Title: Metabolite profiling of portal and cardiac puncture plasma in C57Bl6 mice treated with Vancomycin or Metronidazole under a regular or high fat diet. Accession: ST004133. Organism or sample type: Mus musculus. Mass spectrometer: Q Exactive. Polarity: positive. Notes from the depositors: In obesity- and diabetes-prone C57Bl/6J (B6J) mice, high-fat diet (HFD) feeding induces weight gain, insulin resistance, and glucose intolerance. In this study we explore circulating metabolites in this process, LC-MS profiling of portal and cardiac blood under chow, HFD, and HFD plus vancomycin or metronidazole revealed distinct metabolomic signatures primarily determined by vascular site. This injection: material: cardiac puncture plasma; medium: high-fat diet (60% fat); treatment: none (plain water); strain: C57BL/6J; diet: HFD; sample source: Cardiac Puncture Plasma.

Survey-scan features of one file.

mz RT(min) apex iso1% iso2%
146.979 7.61 2.3e5 - -
145.169 7.61 2.0e5 - -
132.101 7.61 1.2e6 8 -
548.369 7.61 1.0e6 34 -
574.380 7.61 8.9e5 30 -
232.916 7.61 3.1e5 - -
239.147 7.61 1.8e5 - -
100.111 7.62 1.9e5 - -
162.075 7.62 1.6e6 - -
164.929 7.62 1.3e6 - -
195.122 7.62 5.0e5 - -
173.020 7.62 3.8e5 - -
173.200 7.63 2.5e5 - -
142.947 7.63 2.2e6 - -
634.304 7.63 6.6e5 37 16
245.074 7.63 5.8e5 12 -
262.905 7.63 2.2e5 - -
130.122 7.63 2.0e5 - -
206.039 7.64 2.1e5 - -
400.107 7.64 1.8e5 63 -
136.082 7.64 1.6e5 - -
144.065 7.64 3.5e5 - -
139.122 7.64 2.6e5 11 -
151.096 7.64 2.6e5 - -
128.070 7.64 1.7e5 - -
396.161 7.64 1.6e5 - -
612.319 7.65 2.9e5 25 -
128.106 7.65 1.6e5 - -
572.366 7.65 4.3e5 30 -
590.354 7.65 3.0e5 32 -
180.903 7.66 7.4e5 - -
242.924 7.66 6.4e5 - -
510.353 7.66 3.2e5 35 -
550.384 7.66 2.1e6 32 -
158.921 7.66 9.8e5 - -
443.269 7.66 6.3e5 44 -
650.278 7.66 3.7e5 27 -
628.294 7.66 3.6e5 29 -
401.259 7.66 2.9e5 47 -
538.384 7.67 2.4e6 30 5
189.051 7.67 3.2e5 - -
264.863 7.67 2.4e5 - -
480.342 7.67 2.2e5 43 -
198.875 7.67 1.8e5 - -
258.897 7.67 1.5e6 5 13
196.877 7.67 1.2e6 - -
576.338 7.67 8.2e5 - -
233.077 7.67 3.5e5 9 -
588.338 7.68 7.0e5 32 -
106.950 7.68 6.4e5 - -
280.837 7.68 3.7e5 - -
342.858 7.68 3.5e5 - -
644.269 7.68 5.1e5 26 -
426.819 7.68 3.7e5 - -
453.734 7.68 3.4e5 58 -
364.798 7.68 2.1e5 - -
277.103 7.68 1.7e5 - -
212.850 7.68 2.3e6 - -
174.895 7.68 1.8e6 - -
192.909 7.68 4.0e5 - -
510.780 7.68 3.2e5 - -
167.153 7.68 3.0e5 10 -
577.342 7.68 2.6e5 - -
594.740 7.68 1.8e5 - -
214.849 7.69 5.2e5 - -
296.811 7.69 5.2e5 - -
380.772 7.69 3.4e5 - -
176.893 7.69 3.2e5 - -
612.711 7.69 2.0e5 - -
382.769 7.69 1.7e5 - -
190.911 7.70 2.6e6 - -
442.793 7.70 1.4e6 6 34
358.832 7.70 1.4e6 - -
526.754 7.70 9.7e5 11 45
126.920 7.70 4.0e5 - -
464.198 7.70 3.6e5 44 -
628.685 7.70 3.3e5 - -
546.724 7.70 2.9e5 - -
712.646 7.70 2.6e5 - -
696.672 7.70 2.0e5 - -
298.809 7.70 1.8e5 - -
691.253 7.70 1.8e5 57 -
125.925 7.70 1.7e5 - -
374.806 7.70 1.7e6 5 39
294.841 7.70 7.5e5 - -
610.713 7.70 4.8e5 - -
360.830 7.70 3.9e5 - -
710.647 7.70 3.6e5 - -
462.763 7.70 2.4e5 - -
778.633 7.70 2.2e5 - -
796.606 7.70 1.7e5 - -
542.728 7.71 2.1e6 7 60
79.989 7.71 3.0e5 - -
694.673 7.71 2.9e5 - -
252.044 7.71 8.7e5 - -
626.687 7.71 6.7e5 - -
586.323 7.71 4.4e5 - -
210.881 7.71 3.9e5 - -
649.284 7.71 3.8e5 - -
794.608 7.71 2.6e5 - -
166.950 7.71 1.8e5 - -
730.243 7.72 2.2e6 37 22
120.065 7.72 1.8e6 - -
560.290 7.72 1.3e6 31 -
643.254 7.72 7.1e5 - -
726.212 7.72 6.8e5 40 32
690.250 7.72 5.4e5 - -
710.238 7.72 2.3e5 - -
71.808 7.72 1.8e5 - -
644.249 7.72 3.4e5 43 -
506.356 7.72 2.6e5 - -
714.269 7.72 5.7e5 - -
798.229 7.72 3.0e5 - -
702.212 7.72 2.3e5 - -
642.251 7.73 2.4e6 - -
130.122 7.73 2.0e5 - -
124.999 7.73 1.7e5 - -
536.368 7.73 1.7e5 - -
86.096 7.73 1.6e6 8 -
666.252 7.73 1.0e6 - -
618.252 7.73 6.6e5 32 12
184.072 7.73 6.0e5 - -
750.210 7.73 3.0e5 25 -
207.205 7.73 2.7e5 - -
122.929 7.73 2.3e5 - -
447.858 7.73 2.2e5 - -
587.325 7.73 1.7e5 - -
734.238 7.73 1.6e5 - -
630.309 7.74 1.3e6 28 11
363.897 7.74 5.1e5 - -
131.090 7.74 3.9e5 - -
347.923 7.74 3.2e5 - -
715.272 7.74 2.0e5 - -
281.934 7.74 1.8e5 - -
279.936 7.74 5.7e5 - -
719.334 7.74 2.1e5 - -
330.109 7.74 1.9e5 - -
584.307 7.75 8.5e5 37 -
667.254 7.75 3.2e5 22 -
644.268 7.76 7.7e5 - -
197.974 7.76 5.5e5 - -
650.277 7.76 4.6e5 - -
728.226 7.76 1.8e5 - -
223.971 7.76 5.0e5 - -
556.276 7.76 3.0e5 35 -
263.963 7.76 2.2e5 - -
261.926 7.76 1.9e5 - -
247.127 7.76 1.6e5 - -
102.054 7.76 1.4e6 - -
566.317 7.77 2.0e6 29 -
180.002 7.77 1.6e6 4 9
207.997 7.77 3.1e5 - -
645.271 7.77 2.9e5 - -
712.254 7.77 2.0e5 - -
331.949 7.77 1.7e5 - -
74.060 7.77 8.2e5 - -
130.049 7.77 7.0e5 - -
104.070 7.77 6.2e5 - -
548.308 7.78 1.6e6 32 9
628.293 7.78 5.4e5 45 -
158.921 7.78 2.9e5 - -
84.044 7.78 2.2e5 - -
242.924 7.78 1.7e5 - -
164.028 7.78 3.0e5 - -
189.051 7.78 2.6e5 - -
149.063 7.78 2.3e5 - -
130.586 7.78 1.9e5 - -
106.049 7.79 1.2e6 - -
145.169 7.79 2.3e5 - -
277.103 7.79 2.1e5 - -
282.117 7.79 1.9e5 - -
786.593 7.79 1.7e5 - -
146.979 7.79 1.6e5 - -
532.277 7.79 2.8e5 34 -
612.319 7.79 2.1e5 - -
758.560 7.79 1.9e5 51 -
102.127 7.80 2.4e6 9 -
164.127 7.80 1.5e6 - -
626.277 7.80 6.3e5 30 -
150.112 7.80 5.5e5 - -
532.335 7.80 4.1e5 23 -
181.960 7.80 5.5e5 - -
520.304 7.80 4.8e5 - -
246.168 7.81 9.5e5 14 -
130.085 7.81 3.5e5 - -
144.981 7.81 2.9e5 - -
165.987 7.81 7.6e5 - -
602.279 7.81 5.0e5 34 -
376.205 7.81 1.8e5 - -
128.106 7.81 1.7e5 - -
560.289 7.82 9.9e5 - -
150.013 7.82 4.5e5 - -
521.299 7.82 2.9e5 - -
610.304 7.83 2.9e5 29 -
479.328 7.83 2.6e5 - -
88.039 7.84 5.6e5 - -
130.082 7.84 2.8e5 - -
423.272 7.84 1.9e5 - -
508.337 7.84 7.2e5 35 -
777.980 7.84 3.1e5 - -
502.325 7.84 2.8e5 - -
318.188 7.84 1.8e5 - -
511.391 7.84 2.3e5 - -
124.999 7.84 1.7e5 - -
160.151 7.84 1.6e5 - -
124.082 7.85 8.8e5 - -
124.333 7.85 1.6e5 - -
778.481 7.85 2.7e5 - -
510.389 7.86 6.0e5 - -
478.326 7.86 5.4e5 - -
500.348 7.86 2.8e5 - -
146.080 7.86 1.7e5 - -
144.065 7.86 1.6e5 - -
586.305 7.87 6.7e5 - -
465.283 7.87 5.1e5 48 -
128.070 7.87 1.9e5 - -
599.435 7.87 1.8e5 - -
540.362 7.87 6.5e5 34 -
540.302 7.87 2.1e5 - -
765.979 7.88 2.4e5 93 -
72.080 7.88 1.9e5 - -
245.148 7.88 1.8e5 - -
120.101 7.88 1.5e6 - -
508.373 7.88 1.3e6 27 -
556.275 7.89 1.9e5 - -
587.308 7.89 1.7e5 - -
90.976 7.90 4.4e5 - -
482.321 7.92 1.8e6 28 5
171.185 7.92 7.1e5 - -
522.353 7.92 3.9e5 - -
214.084 7.92 1.8e5 - -
142.947 7.93 1.9e5 - -
532.277 7.93 1.8e6 28 -
516.303 7.93 1.6e6 31 -
520.277 7.93 6.0e5 24 9
645.319 7.93 2.5e5 31 -
629.346 7.94 7.9e5 29 -
627.330 7.94 2.9e5 34 -
421.256 7.94 2.0e5 49 -
697.332 7.94 1.8e5 35 -
504.303 7.94 5.4e5 26 -
329.007 7.94 5.2e5 - -
646.119 7.94 2.4e5 21 -
492.306 7.94 2.9e5 33 -
372.049 7.95 5.9e5 13 7
467.105 7.95 2.7e5 18 -
149.992 7.95 1.7e6 - -
165.966 7.95 7.4e5 3 13
562.323 7.95 3.5e5 - -
578.133 7.95 2.6e5 20 -
349.071 7.95 1.9e5 - -
91.051 7.95 1.7e5 - -
313.033 7.96 6.9e5 10 -
245.047 7.96 6.9e5 9 -
261.020 7.96 3.5e5 - -
758.562 7.96 2.5e5 52 -
535.092 7.96 2.3e5 19 -
786.593 7.96 2.2e5 53 -
572.326 7.96 1.7e5 29 -
689.160 7.96 1.7e5 20 -
504.339 7.96 1.7e6 28 4
356.075 7.96 1.7e6 11 2
520.314 7.96 1.0e6 26 11
615.367 7.96 4.9e5 33 7
546.350 7.96 4.5e5 28 -
370.049 7.96 2.5e5 - -
653.346 7.96 2.5e5 31 22
348.068 7.97 1.5e6 - -
601.316 7.97 3.0e5 26 -
506.261 7.98 9.8e5 27 8
490.287 7.98 1.4e6 25 3
202.117 7.98 9.6e5 - -
512.332 7.98 5.4e5 29 6
534.313 7.98 3.2e5 28 -
91.058 7.98 6.7e5 - -
114.091 7.98 2.9e5 - -
550.287 7.98 2.3e5 25 -
156.016 7.98 1.7e5 - -
132.065 7.99 7.1e5 - -
118.060 7.99 3.6e5 - -
474.288 7.99 2.8e5 55 -
131.117 7.99 2.5e5 - -
355.279 8.00 8.1e5 21 -
75.099 8.00 5.7e5 - -
445.285 8.00 2.0e5 45 -
132.065 8.01 2.2e6 - -
114.091 8.01 6.5e5 - -
487.296 8.01 4.5e5 46 -
133.060 8.01 2.9e5 - -
126.091 8.01 2.6e5 - -
106.086 8.02 3.2e5 - -
114.091 8.02 8.7e5 - -
304.173 8.02 2.6e5 21 -
143.153 8.03 4.7e5 - -
139.122 8.03 3.6e5 - -
106.086 8.03 3.2e5 4 -
114.091 8.03 8.1e5 9 -
75.099 8.03 6.1e5 - -
530.826 8.03 2.0e5 60 -
270.108 8.04 3.6e5 12 6
571.785 8.04 1.6e5 44 -
143.117 8.04 8.1e5 6 -
171.185 8.04 7.2e5 - -
130.085 8.04 5.9e5 - -
254.134 8.04 5.0e5 11 -
126.091 8.04 4.9e5 9 -
173.200 8.04 3.3e5 - -
563.798 8.04 2.4e5 20 -
334.257 8.05 4.0e5 21 -
134.044 8.05 2.1e5 - -
217.103 8.05 1.9e5 - -
552.808 8.05 1.8e5 68 -
133.068 8.05 2.5e5 16 -
429.243 8.06 1.6e5 20 -
120.002 8.07 9.4e5 - -
534.293 8.07 8.4e5 29 8
558.291 8.07 4.0e5 30 -
541.817 8.07 1.7e5 24 -
542.319 8.08 5.3e5 26 -
391.120 8.08 3.1e5 22 -
562.323 8.08 2.9e5 31 -
354.136 8.08 2.4e5 19 -
116.033 8.08 2.4e5 - -
177.024 8.08 1.7e6 5 -
171.016 8.08 1.2e6 4 7
518.319 8.08 1.1e6 26 -
192.998 8.08 1.1e6 5 7
87.055 8.08 4.6e5 - -
208.971 8.08 4.0e5 4 14
546.350 8.08 3.7e5 30 -
135.976 8.08 2.8e5 - -
331.057 8.08 2.8e5 10 -
647.313 8.08 2.4e5 - -
189.051 8.08 1.8e5 - -
274.036 8.08 1.8e5 - -
152.067 8.10 3.7e5 10 -
174.049 8.10 2.5e5 - -
625.331 8.10 2.1e5 64 -
213.037 8.10 2.0e5 - -
647.815 8.10 1.7e5 - -
427.300 8.10 2.8e5 52 -
346.007 8.10 2.3e5 - -
175.082 8.10 1.9e5 - -
443.269 8.10 1.7e5 - -
76.075 8.13 2.0e6 - -
345.136 8.13 1.1e6 14 5
496.301 8.13 6.0e5 44 -
173.077 8.13 3.1e5 8 -
75.099 8.14 5.9e5 - -
101.070 8.15 3.1e5 - -
116.070 8.16 1.4e6 - -
151.143 8.16 1.3e6 6 -
509.308 8.16 3.0e5 47 -
75.099 8.16 5.4e5 2 -
167.021 8.17 1.1e6 - -
147.068 8.18 8.8e5 - -
75.099 8.18 6.1e5 - -
316.128 8.18 1.8e5 - -
207.013 8.19 1.3e6 - -
488.164 8.19 8.6e5 - -
203.113 8.19 4.4e5 - -
375.062 8.19 3.2e5 - -
239.147 8.19 2.5e5 - -
272.206 8.19 2.3e5 - -
100.075 8.19 2.0e5 - -
128.070 8.19 1.9e5 - -
510.145 8.19 1.7e5 - -
129.065 8.19 1.6e5 - -
171.075 8.19 8.7e5 - -
244.585 8.19 7.2e5 - -
359.088 8.19 6.5e5 - -
170.055 8.19 5.5e5 - -
219.096 8.19 3.9e5 - -
131.046 8.19 2.8e5 - -
526.120 8.19 2.0e5 - -
101.070 8.20 1.9e6 - -
148.072 8.20 1.7e6 6 -
247.165 8.20 1.1e6 15 -
168.005 8.20 5.6e5 - -
193.057 8.20 2.1e5 - -
100.111 8.20 2.1e5 - -
127.049 8.20 1.9e5 - -
90.054 8.20 5.6e5 - -
186.028 8.20 2.5e5 - -
474.285 8.20 2.3e5 - -
124.086 8.20 1.9e5 - -
167.021 8.21 1.8e6 - -
489.167 8.21 2.8e5 - -
102.054 8.21 2.8e5 - -
222.987 8.21 2.6e5 - -
245.087 8.21 2.0e5 - -
187.036 8.21 1.6e5 - -
290.157 8.21 2.1e6 17 -
315.125 8.21 1.2e6 - -
337.106 8.21 5.4e5 - -
543.113 8.21 1.9e5 - -
269.692 8.21 1.9e5 - -
695.185 8.21 1.8e5 - -
183.073 8.21 1.6e5 - -
132.101 8.22 8.0e5 - -
